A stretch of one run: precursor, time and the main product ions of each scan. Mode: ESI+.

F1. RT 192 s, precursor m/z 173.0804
87.0441: 100; 90.9035: 6; 99.0032: 8; 122.0191: 44; 131.9296: 8; 132.0033: 19; 149.9400: 11; 150.0141: 69; 173.0784: 8

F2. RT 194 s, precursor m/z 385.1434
80.8985: 3; 127.0361: 2; 170.9573: 3; 195.0632: 26; 213.0733: 38; 255.1121: 5; 281.0999: 33; 299.1099: 32; 346.0908: 3; 385.1402: 100

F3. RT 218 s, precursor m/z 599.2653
166.8132: 3; 237.0673: 17; 289.9365: 3; 398.3797: 3; 410.1124: 3; 430.9136: 3; 439.1404: 44; 529.1884: 13; 599.2658: 100

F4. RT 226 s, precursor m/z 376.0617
219.2048: 3; 280.2445: 3; 328.0950: 31; 376.0620: 100

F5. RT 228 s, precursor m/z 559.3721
85.9066: 3; 211.1729: 3; 225.1052: 2; 236.1493: 6; 237.1532: 3; 301.3399: 3; 341.1502: 3; 521.5158: 3; 523.3556: 6; 525.3614: 60; 541.3621: 30; 559.3741: 100

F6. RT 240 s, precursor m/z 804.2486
113.1075: 7; 126.0245: 7; 184.0903: 100; 185.0979: 53; 279.8132: 5; 364.2026: 5; 383.2147: 5; 411.1115: 5; 413.1264: 6; 415.0889: 9; 441.1228: 9; 447.8682: 5; 471.0783: 17; 480.1381: 5; 489.0906: 30; 509.1455: 22; 537.1379: 61; 565.1329: 78; 581.1255: 17; 624.2054: 83; 668.1951: 11; 673.7938: 5

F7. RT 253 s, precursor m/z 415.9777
78.9185: 3; 84.0740: 3; 117.9904: 4; 168.0444: 12; 185.0482: 4; 233.0833: 25; 260.0702: 12; 261.0788: 27; 288.0659: 14; 289.0726: 5; 353.0219: 4; 397.9681: 9; 415.9774: 100

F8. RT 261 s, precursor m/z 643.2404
101.9379: 2; 107.0494: 2; 122.1152: 2; 268.7126: 2; 437.1327: 2; 441.1929: 2; 469.1866: 30; 510.0975: 2; 513.1760: 33; 555.2233: 2; 575.2347: 2; 599.2501: 3; 600.2244: 6; 615.2447: 63; 643.2404: 100

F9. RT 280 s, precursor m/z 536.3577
86.0965: 4; 104.1070: 100; 132.1018: 19; 536.3579: 68

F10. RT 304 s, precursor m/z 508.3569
81.0697: 3; 83.0857: 3; 95.0854: 3; 97.0648: 3; 104.1071: 3; 121.1011: 4; 123.1168: 3; 135.1167: 6; 149.1325: 3; 219.2112: 12; 237.2221: 12; 255.2322: 6; 311.2580: 9; 329.2682: 4; 405.2978: 21; 421.2922: 100; 508.3609: 50

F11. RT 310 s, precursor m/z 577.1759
489.1611: 3; 490.1678: 10; 517.1564: 9; 518.1648: 10; 521.1852: 2; 533.1485: 5; 534.1575: 100; 545.1496: 9; 546.1579: 21; 549.1808: 61; 549.2664: 2; 577.1757: 54

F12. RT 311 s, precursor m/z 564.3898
86.0966: 4; 104.1070: 100; 132.1019: 21; 564.3895: 72

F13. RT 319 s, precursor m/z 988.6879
393.2971: 20; 409.2922: 100; 496.3607: 96

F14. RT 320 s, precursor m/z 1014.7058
419.3130: 21; 435.3077: 95; 522.3761: 100

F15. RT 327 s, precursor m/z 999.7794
144.1018: 6; 236.1492: 45; 482.3835: 24; 500.3942: 100

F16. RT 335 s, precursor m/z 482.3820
107.0558: 2; 139.1560: 3; 296.6923: 3; 379.3183: 33; 395.3132: 100; 416.1343: 2; 444.9336: 3; 473.5430: 3; 482.3834: 33

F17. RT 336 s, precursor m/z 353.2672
81.0701: 5; 90.9767: 3; 93.0699: 3; 95.0855: 6; 107.0856: 3; 109.1012: 4; 119.0851: 3; 121.1010: 5; 131.0849: 3; 135.1166: 4; 147.1163: 3; 151.1118: 10; 161.1323: 3; 251.2008: 4; 261.2219: 4; 275.2373: 3; 293.2454: 2; 303.2318: 15; 312.0638: 3; 321.2424: 20; 335.2588: 12; 353.2663: 100

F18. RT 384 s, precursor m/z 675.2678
109.1009: 3; 442.1983: 6; 469.1862: 27; 472.1745: 3; 501.2133: 12; 541.2062: 2; 556.2274: 7; 573.2373: 4; 587.2642: 5; 588.2576: 100; 615.2440: 9; 618.2338: 2; 643.2471: 6; 647.2763: 2; 675.2750: 8

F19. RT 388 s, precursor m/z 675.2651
81.0698: 8; 121.1015: 7; 131.0850: 7; 140.0678: 49; 141.0713: 6; 163.1129: 11; 226.7673: 6; 239.7743: 6; 381.1640: 7; 426.0780: 7; 469.1878: 26; 501.2137: 16; 545.9523: 8; 588.2580: 100; 590.6941: 7; 654.0178: 7

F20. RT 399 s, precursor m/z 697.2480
77.0177: 2; 101.9916: 3; 153.9567: 3; 154.0129: 3; 191.0487: 3; 222.1313: 3; 255.7281: 3; 513.1763: 6; 519.1657: 10; 577.2067: 4; 605.2038: 6; 607.2170: 13; 615.2471: 11; 665.2191: 5; 669.2502: 7; 697.2478: 100

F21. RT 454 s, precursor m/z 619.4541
130.8443: 4; 135.0439: 100; 154.0197: 4; 158.0237: 4; 161.0961: 59; 257.2394: 4; 293.2071: 6; 349.2360: 6; 418.4043: 5; 569.7919: 5; 619.4543: 99

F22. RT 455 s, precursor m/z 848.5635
347.2189: 19; 443.2766: 22; 745.5005: 100; 789.4888: 6

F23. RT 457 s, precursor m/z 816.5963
77.0799: 5; 77.0922: 5; 124.9777: 7; 150.8495: 6; 166.1155: 7; 319.2245: 20; 415.2829: 7; 433.2936: 10; 713.5330: 15; 729.5267: 100; 757.5180: 37; 816.5981: 39

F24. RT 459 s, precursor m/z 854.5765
100.1120: 11; 137.0598: 8; 402.9890: 6; 727.5020: 8; 778.0188: 7; 822.5459: 18; 854.5784: 100

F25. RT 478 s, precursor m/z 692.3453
102.9323: 4; 109.1010: 3; 126.1591: 3; 137.1304: 3; 163.8925: 3; 195.8488: 3; 230.1736: 4; 259.7077: 4; 414.1933: 4; 503.2701: 5; 531.2676: 5; 546.2875: 10; 551.5005: 7; 604.2884: 5; 605.3353: 7; 618.3079: 6; 633.3308: 100; 692.3451: 61

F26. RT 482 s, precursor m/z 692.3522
81.0697: 4; 220.8890: 3; 231.2884: 3; 307.7921: 3; 404.2053: 3; 448.7470: 3; 503.2641: 4; 531.2628: 8; 546.2824: 10; 551.5001: 8; 604.2872: 5; 605.3333: 8; 618.3116: 9; 633.3312: 100; 692.3534: 68

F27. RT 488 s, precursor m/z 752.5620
95.0854: 3; 100.1120: 9; 116.1281: 3; 144.1022: 5; 159.8796: 3; 184.7865: 3; 236.1490: 14; 446.3481: 9; 524.3652: 4; 563.5109: 4; 588.9105: 4; 631.5890: 4; 691.5090: 4; 734.5554: 100; 752.5601: 49

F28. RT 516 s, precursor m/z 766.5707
81.0700: 2; 100.1119: 5; 144.1019: 6; 149.0963: 2; 151.1119: 3; 236.1492: 21; 275.2367: 2; 303.2317: 9; 446.3472: 5; 484.4006: 3; 500.3954: 3; 502.4089: 6; 748.5716: 100

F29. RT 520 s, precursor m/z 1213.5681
79.9090: 4; 91.8649: 4; 265.0542: 4; 301.2692: 4; 479.1732: 4; 547.2691: 20; 607.1985: 6; 607.2918: 100; 607.3899: 6; 629.2775: 12; 630.2745: 18; 631.2780: 13; 657.6853: 4

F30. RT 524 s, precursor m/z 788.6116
105.0695: 3; 112.8780: 3; 144.1018: 15; 165.1277: 3; 184.0732: 11; 198.0503: 3; 236.1493: 75; 301.1358: 3; 336.0253: 4; 419.3080: 3; 481.8132: 3; 482.3826: 14; 500.3944: 34; 506.3504: 12; 524.3594: 16; 701.5706: 16; 788.6052: 100

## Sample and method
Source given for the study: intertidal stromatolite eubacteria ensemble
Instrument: Q Exactive
Preparation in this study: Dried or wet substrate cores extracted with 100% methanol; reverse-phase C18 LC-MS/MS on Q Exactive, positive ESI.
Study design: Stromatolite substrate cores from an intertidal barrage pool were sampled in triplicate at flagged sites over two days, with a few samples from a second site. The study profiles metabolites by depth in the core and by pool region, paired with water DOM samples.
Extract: methanol (100%)
Core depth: top
Material: stromatolite substrate core
Method: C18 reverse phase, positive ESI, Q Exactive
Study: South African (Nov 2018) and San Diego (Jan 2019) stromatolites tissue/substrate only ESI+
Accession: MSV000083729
